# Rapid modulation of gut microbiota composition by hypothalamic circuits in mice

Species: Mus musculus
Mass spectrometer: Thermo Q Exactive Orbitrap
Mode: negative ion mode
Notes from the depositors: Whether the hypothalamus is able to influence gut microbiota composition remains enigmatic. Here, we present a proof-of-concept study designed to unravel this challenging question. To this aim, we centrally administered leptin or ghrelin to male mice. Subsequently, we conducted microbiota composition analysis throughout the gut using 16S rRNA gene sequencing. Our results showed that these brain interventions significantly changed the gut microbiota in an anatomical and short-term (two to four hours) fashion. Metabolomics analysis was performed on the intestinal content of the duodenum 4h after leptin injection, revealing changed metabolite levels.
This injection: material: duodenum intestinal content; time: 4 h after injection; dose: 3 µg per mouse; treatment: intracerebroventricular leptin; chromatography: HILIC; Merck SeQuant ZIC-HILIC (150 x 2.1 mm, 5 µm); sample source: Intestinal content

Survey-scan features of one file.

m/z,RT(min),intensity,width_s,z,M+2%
156.029,11.57,7.7e4,32,-,-
486.015,11.62,4.0e5,10,-,-
127.003,11.62,3.4e5,19,-,-
157.013,11.62,2.5e5,32,-,-
238.932,11.62,2.5e5,19,-,-
104.955,11.62,2.4e5,19,-,-
306.919,11.62,1.7e5,19,-,-
170.945,11.62,1.3e5,22,-,-
590.902,11.62,1.3e5,13,-,-
194.989,11.62,1.1e5,22,-,-
374.907,11.62,1.0e5,16,-,-
793.867,11.62,8.2e4,13,-,-
250.976,11.62,7.6e4,19,-,-
240.929,11.62,5.6e4,16,-,-
622.892,11.67,4.8e5,13,-,-
112.979,11.67,2.3e5,13,-,-
414.043,11.67,2.2e5,16,-,-
534.925,11.67,2.0e5,13,-,-
84.991,11.67,1.5e5,26,-,-
92.011,11.67,1.1e5,70,-,-
333.939,11.67,6.4e4,13,-,-
265.950,11.67,5.7e4,13,-,-
313.239,11.67,3.2e4,86,-,-
113.019,11.73,2.7e5,22,-,-
181.038,11.73,6.5e4,54,-,-
91.021,11.78,1.0e5,166,-,-
417.011,11.83,7.3e5,13,-,-
163.026,11.83,4.5e5,144,-,-
91.027,11.83,3.6e5,26,-,-
127.053,11.83,2.6e5,10,-,-
224.078,11.83,1.5e5,35,-,-
178.073,11.83,5.6e4,22,-,-
261.022,11.89,8.1e4,32,-,-
196.029,11.89,5.6e4,16,-,-
129.977,11.94,6.8e5,16,-,-
74.025,11.94,4.4e5,16,-,-
372.189,11.94,1.4e5,13,-,-
177.041,11.94,7.1e4,26,-,-
164.040,11.99,2.3e5,13,-,-
240.010,11.99,2.3e5,13,-,-
267.021,11.99,1.7e5,13,-,-
307.997,11.99,9.9e4,13,-,-
124.009,11.99,8.7e4,58,-,-
193.036,12.05,7.2e5,26,-,-
201.089,12.05,4.0e5,10,-,-
346.056,12.05,3.9e5,58,1,-
217.083,12.05,3.3e5,10,-,-
105.040,12.05,3.2e5,10,-,-
114.021,12.05,3.2e5,13,-,-
182.986,12.05,2.9e5,19,-,-
234.056,12.05,2.8e5,10,-,-
171.042,12.05,1.4e5,13,-,-
131.036,12.05,1.3e5,221,-,-
176.031,12.05,1.2e5,13,-,-
226.039,12.05,1.1e5,13,-,-
345.179,12.05,1.1e5,13,-,-
135.052,12.05,6.7e4,109,-,-
227.078,12.05,4.5e4,22,-,-
423.275,12.05,4.0e4,22,-,-
77.029,12.05,3.0e4,13,-,-
173.010,12.10,4.5e5,71,-,-
155.000,12.10,3.4e5,48,-,-
149.046,12.10,2.7e5,48,-,-
207.045,12.10,2.3e5,13,-,-
71.014,12.10,2.2e5,83,-,-
88.041,12.10,2.0e5,32,-,-
238.994,12.10,1.7e5,16,-,-
275.088,12.10,1.6e5,10,-,-
217.008,12.10,1.0e5,16,-,-
308.099,12.10,5.7e4,51,-,-
117.057,12.10,5.1e4,129,-,-
432.210,12.10,4.2e4,16,-,-
516.188,12.10,3.4e4,19,-,-
200.018,12.15,2.5e5,16,-,-
222.000,12.15,1.9e5,16,-,-
514.284,12.15,1.7e5,32,-,-
246.109,12.15,1.6e5,13,-,-
505.226,12.15,1.3e5,10,-,-
191.021,12.15,9.5e4,71,-,-
289.987,12.15,8.0e4,13,-,-
302.136,12.15,5.8e4,13,-,-
183.056,12.15,2.0e4,19,-,-
549.166,12.21,5.3e5,10,-,-
242.115,12.21,1.9e5,10,-,-
174.003,12.21,6.2e4,35,-,-
347.157,12.21,5.7e4,19,-,-
262.989,12.21,3.7e4,29,-,-
126.937,12.26,6.9e5,26,-,-
290.135,12.26,1.0e5,13,-,-
258.915,12.26,3.3e4,16,-,-
451.269,12.26,2.3e4,16,-,-
91.028,12.31,4.0e5,71,-,-
128.961,12.31,3.9e5,96,-,-
90.983,12.31,2.4e5,16,-,-
172.959,12.31,2.2e5,45,-,-
142.983,12.31,1.7e5,35,-,-
214.049,12.31,1.3e5,16,-,-
82.955,12.31,5.5e4,32,-,-
118.905,12.31,3.9e4,19,-,-
229.010,12.31,3.7e4,22,-,-
345.142,12.31,3.7e4,26,-,-
515.287,12.31,3.1e4,39,-,-
163.041,12.31,2.4e4,35,-,-
317.147,12.37,5.9e5,13,-,-
202.084,12.37,4.6e5,13,-,-
247.094,12.37,3.3e5,10,-,-
218.964,12.37,3.2e5,35,-,-
387.115,12.37,1.4e5,13,-,-
229.003,12.37,9.1e4,35,-,-
405.251,12.37,8.1e4,13,-,-
457.101,12.37,7.0e4,13,-,-
140.037,12.37,6.7e4,42,-,-
242.052,12.37,5.0e4,32,-,-
264.934,12.37,4.9e4,22,-,-
124.956,12.37,4.7e4,64,-,-
208.055,12.37,3.8e4,55,-,-
115.016,12.37,3.2e4,38,-,-
220.962,12.37,3.1e4,71,-,-
418.194,12.37,2.8e4,35,-,-
435.119,12.42,3.8e5,19,-,-
86.000,12.42,3.0e5,80,-,-
235.954,12.42,2.9e5,26,-,-
230.034,12.42,1.9e5,16,-,-
135.972,12.42,8.2e4,87,-,-
197.964,12.42,7.3e4,29,-,-
280.028,12.42,5.0e4,29,-,-
201.002,12.42,3.9e4,22,-,-
236.953,12.42,3.6e4,16,-,-
173.958,12.42,3.4e4,19,-,-
304.236,12.42,3.1e4,29,-,-
182.923,12.42,2.4e4,16,-,-
224.042,12.42,2.3e4,29,-,-
238.068,12.47,1.7e5,13,-,-
243.060,12.47,1.3e5,13,-,-
320.146,12.47,1.2e5,13,-,-
404.179,12.47,9.8e4,13,-,-
188.982,12.47,9.4e4,19,-,-
260.050,12.47,5.7e4,16,-,-
226.997,12.47,5.6e4,29,-,-
327.233,12.47,5.6e4,39,-,-
172.099,12.47,4.6e4,151,-,-
228.099,12.47,4.6e4,16,-,-
185.057,12.47,4.4e4,48,-,-
119.948,12.47,4.3e4,26,-,-
126.906,12.47,4.3e4,71,-,-
236.005,12.47,3.8e4,32,-,-
286.951,12.47,3.4e4,26,-,-
215.140,12.47,3.3e4,19,-,-
185.013,12.47,3.2e4,32,-,-
68.996,12.53,4.1e5,109,-,-
90.981,12.53,3.3e5,23,-,-
165.041,12.53,3.1e5,87,-,-
179.057,12.53,1.9e5,119,-,-
152.003,12.53,1.7e5,13,-,-
91.015,12.53,1.4e5,58,-,-
331.126,12.53,1.2e5,13,-,-
150.999,12.53,9.3e4,100,-,-
96.010,12.53,7.8e4,96,-,-
217.992,12.53,5.8e4,32,-,-
467.301,12.53,5.0e4,93,-,-
168.982,12.53,3.7e4,80,-,-
403.307,12.53,3.7e4,39,-,-
232.925,12.53,3.4e4,32,-,-
143.000,12.53,3.0e4,84,-,-
300.049,12.58,2.7e5,16,-,-
399.274,12.58,1.6e5,19,-,-
233.078,12.58,1.4e5,23,-,-
304.115,12.58,9.1e4,16,-,-
144.925,12.58,4.5e4,61,-,-
134.001,12.58,4.4e4,267,-,-
210.070,12.58,3.2e4,19,-,-
445.205,12.58,3.1e4,39,-,-
187.073,12.58,2.6e4,32,-,-
250.093,12.64,5.1e4,13,-,-
125.001,12.64,4.9e4,58,-,-
197.056,12.64,4.6e4,58,-,-
203.068,12.69,1.9e5,29,-,-
160.045,12.69,1.3e5,142,-,-
182.998,12.69,1.2e5,148,-,-
303.131,12.69,8.1e4,23,-,-
82.947,12.69,4.4e4,48,-,-
98.026,12.69,3.6e4,22,-,-
85.005,12.69,3.2e4,42,-,-
282.036,12.74,7.3e5,13,-,-
246.110,12.74,5.3e5,13,-,-
134.019,12.74,3.9e5,100,-,-
91.028,12.74,3.7e5,13,-,-
487.215,12.74,2.5e5,13,-,-
78.958,12.74,1.7e5,10,-,-
350.024,12.74,1.3e5,13,-,-
135.020,12.74,1.1e5,35,-,-
140.013,12.74,1.0e5,13,-,-
451.267,12.74,1.0e5,13,-,-
299.026,12.74,9.5e4,13,-,-
229.006,12.74,8.6e4,58,-,-
203.937,12.74,7.1e4,74,-,-
232.094,12.80,4.5e5,13,-,-
90.981,12.85,3.8e5,19,-,-
274.104,12.85,2.8e5,13,-,-
63.993,12.85,5.3e4,77,-,-
232.932,12.90,1.4e5,71,-,-
254.015,12.90,1.1e5,35,-,-
146.924,12.90,2.6e4,32,-,-
301.130,12.96,3.5e5,13,-,-
175.026,12.96,2.2e5,64,-,-
333.142,12.96,1.2e5,16,-,-
336.596,12.96,8.8e4,16,-,-
91.023,12.96,5.9e4,77,-,-
233.930,12.96,4.6e4,48,-,-
171.067,12.96,3.4e4,35,-,-
268.078,13.01,1.3e5,19,-,-
74.025,13.01,1.1e5,58,-,-
189.052,13.01,1.0e5,16,-,-
182.981,13.01,1.0e5,68,-,-
260.089,13.01,7.8e4,32,-,-
290.099,13.01,7.6e4,13,-,-
273.070,13.01,6.2e4,16,-,-
280.028,13.01,5.7e4,26,-,-
434.189,13.01,4.9e4,29,-,-
116.908,13.01,4.7e4,29,-,-
145.015,13.01,4.0e4,77,-,-
316.948,13.01,2.6e4,16,-,-
131.047,13.06,6.5e5,16,-,-
253.050,13.06,5.3e5,13,-,-
276.120,13.06,2.3e5,16,1,-
371.267,13.06,1.0e5,35,-,-
162.840,13.06,9.9e4,23,-,-
339.116,13.06,9.4e4,13,-,-
249.942,13.06,5.2e4,48,-,-
226.997,13.06,4.9e4,26,-,-
163.041,13.06,3.8e4,16,-,-
321.088,13.06,3.6e4,26,-,-
132.869,13.12,3.2e5,42,-,-
233.078,13.12,2.5e5,13,-,-
134.866,13.12,1.9e5,35,-,-
180.974,13.12,1.8e5,35,-,-
363.152,13.12,1.2e5,13,-,-
413.179,13.12,9.1e4,23,-,-
160.843,13.12,8.1e4,23,-,-
130.959,13.12,7.5e4,35,-,-
295.089,13.12,5.5e4,35,-,-
437.252,13.12,5.5e4,19,-,-
162.984,13.12,5.1e4,87,-,-
236.005,13.12,4.5e4,23,-,-
153.032,13.12,4.3e4,87,-,-
237.950,13.12,4.3e4,23,-,-
200.019,13.12,3.0e4,26,-,-
191.057,13.12,2.8e4,19,-,-
666.163,13.12,2.8e4,64,-,-
235.954,13.17,3.9e5,29,-,-
96.970,13.17,2.5e5,35,-,-
83.026,13.17,1.6e5,87,-,-
248.922,13.17,1.4e5,32,-,-
66.010,13.17,1.2e5,100,-,-
169.052,13.17,1.0e5,45,-,-
229.005,13.17,8.5e4,26,-,-
119.948,13.17,8.3e4,26,-,-
142.976,13.17,7.4e4,26,-,-
258.916,13.17,6.0e4,39,-,-
187.862,13.17,5.9e4,26,-,-
210.932,13.17,4.8e4,26,-,-
183.005,13.17,4.2e4,90,-,-
232.944,13.17,3.9e4,13,-,-
246.988,13.17,3.4e4,64,-,-
286.951,13.17,3.1e4,19,-,-
515.288,13.17,2.4e4,19,-,-
246.109,13.23,6.0e5,16,-,-
202.084,13.23,3.3e5,13,-,-
208.935,13.23,1.4e5,29,-,-
164.958,13.23,1.0e5,23,-,-
185.094,13.23,4.5e4,35,-,-
178.974,13.23,2.7e4,19,-,-
129.977,13.28,3.3e5,32,-,-
330.142,13.28,3.3e5,13,-,-
172.959,13.28,1.7e5,35,-,-
159.973,13.28,1.1e5,32,-,-
102.958,13.28,8.3e4,26,-,-
306.131,13.28,7.9e4,23,-,-
189.859,13.28,6.3e4,13,-,-
197.964,13.28,6.0e4,26,-,-
139.005,13.28,4.7e4,155,-,-
69.009,13.28,4.2e4,138,-,-
136.053,13.28,3.4e4,16,-,-
185.013,13.28,2.8e4,23,-,-
158.058,13.33,3.4e5,206,1,-
289.115,13.33,8.1e4,16,-,-
233.936,13.33,4.1e4,55,-,-
258.038,13.39,2.7e5,13,-,-
113.050,13.39,4.7e4,122,-,-
90.986,13.44,8.8e4,32,-,-
255.010,13.44,7.3e4,19,-,-
295.228,13.44,3.3e4,52,-,-
273.020,13.49,4.3e5,19,-,-
90.981,13.49,3.9e5,19,-,-
370.089,13.49,3.5e5,19,1,-
292.072,13.49,3.2e5,13,-,-
333.059,13.49,3.0e5,22,-,-
319.091,13.49,2.4e5,19,-,-
75.527,13.49,1.7e5,13,-,-
317.010,13.49,1.3e5,13,-,-
91.026,13.49,1.3e5,16,-,-
294.069,13.49,9.1e4,13,-,-
627.193,13.49,7.8e4,13,-,-
354.073,13.49,5.1e4,13,-,-
576.193,13.49,3.8e4,13,-,-
268.004,13.49,3.2e4,19,-,-
386.033,13.55,4.3e5,16,-,-
78.958,13.55,5.2e4,19,-,-
312.929,13.55,4.8e4,26,-,-
400.278,13.55,2.3e4,19,-,-
182.986,13.60,2.8e5,35,-,-
115.005,13.60,2.5e5,113,-,-
165.031,13.60,2.7e4,32,-,-
140.987,13.65,5.2e5,68,-,-
232.094,13.65,3.9e5,16,-,-
202.084,13.65,3.4e5,10,-,-
514.284,13.65,2.7e5,16,-,-
262.104,13.65,2.6e5,13,-,-
175.026,13.65,2.5e5,61,-,-
303.131,13.65,1.9e5,16,-,-
196.055,13.65,1.6e5,138,-,-
229.937,13.65,1.1e5,126,-,-
233.930,13.65,6.5e4,19,-,-
98.026,13.65,3.5e4,36,-,-
606.074,13.71,4.5e5,13,1,-
319.126,13.71,1.4e5,19,-,-
82.947,13.71,5.6e4,42,-,-
220.963,13.71,4.3e4,32,-,-
360.153,13.71,3.8e4,23,-,-
127.041,13.71,2.5e4,26,-,-
218.079,13.76,5.0e5,13,-,-
540.053,13.76,2.5e5,16,1,-
248.922,13.76,1.9e5,55,-,-
322.101,13.76,1.6e5,13,-,-
346.137,13.76,1.6e5,13,-,-
182.983,13.76,1.5e5,16,-,-
322.045,13.76,8.5e4,13,-,-
259.105,13.81,6.2e5,13,-,-
91.028,13.81,4.3e5,42,-,-
187.942,13.81,1.6e5,65,-,-
232.932,13.81,1.5e5,61,-,-
83.026,13.81,1.5e5,68,-,-
254.015,13.81,9.5e4,55,-,-
164.958,13.81,7.1e4,55,-,-
96.010,13.81,6.5e4,49,-,-
63.993,13.81,5.9e4,55,-,-
327.093,13.81,4.9e4,16,-,-
84.944,13.81,4.5e4,36,-,-
447.185,13.81,4.1e4,16,-,-
181.948,13.81,4.1e4,32,-,-
121.006,13.81,4.0e4,39,-,-
173.083,13.81,2.6e4,20,-,-
144.031,13.87,9.7e4,39,-,-
189.932,13.87,9.3e4,58,-,-
135.972,13.87,8.0e4,65,-,-
116.930,13.87,7.6e4,129,-,-
203.937,13.87,7.3e4,68,-,-
171.079,13.87,5.3e4,32,-,-
267.953,13.87,5.1e4,58,-,-
174.042,13.87,5.1e4,16,-,-
180.901,13.87,5.0e4,52,-,-
61.986,13.87,4.8e4,20,-,-
160.063,13.87,4.7e4,26,-,-
114.991,13.87,4.7e4,74,-,-
135.052,13.87,2.8e4,55,-,-
188.069,13.92,1.6e5,13,-,-
201.125,13.92,1.5e5,26,-,-
126.032,13.92,1.3e5,373,-,-
116.037,13.92,1.2e5,42,-,-
259.054,13.92,9.8e4,10,-,-
118.905,13.92,5.2e4,45,-,-
236.005,13.92,4.8e4,48,-,-
243.062,13.92,3.0e4,29,-,-
145.943,13.92,2.8e4,26,-,-
292.115,13.98,1.6e5,26,-,-
107.995,13.98,4.9e4,55,-,-
417.174,13.98,4.9e4,23,-,-
207.919,13.98,4.5e4,49,-,-
221.903,13.98,4.4e4,49,-,-
73.030,13.98,3.2e4,23,-,-
138.861,13.98,2.8e4,26,-,-
134.866,14.03,2.2e5,65,-,-
245.089,14.03,1.8e5,13,-,-
180.974,14.03,1.7e5,55,-,-
433.169,14.03,1.4e5,13,-,-
146.925,14.03,3.5e4,55,-,-
313.238,14.03,3.3e4,13,-,-
68.996,14.08,4.2e5,48,-,-
129.977,14.08,3.7e5,55,-,-
125.026,14.08,5.7e4,61,-,-
210.932,14.08,5.2e4,49,-,-
237.950,14.08,4.8e4,42,-,-
144.925,14.08,3.9e4,52,-,-
114.021,14.08,3.8e4,61,-,-
170.872,14.08,3.1e4,32,-,-
357.251,14.14,1.8e5,16,-,-
349.137,14.14,7.8e4,29,-,-
376.147,14.14,7.1e4,19,-,-
217.992,14.14,6.6e4,55,-,-
104.955,14.14,6.2e4,19,-,-
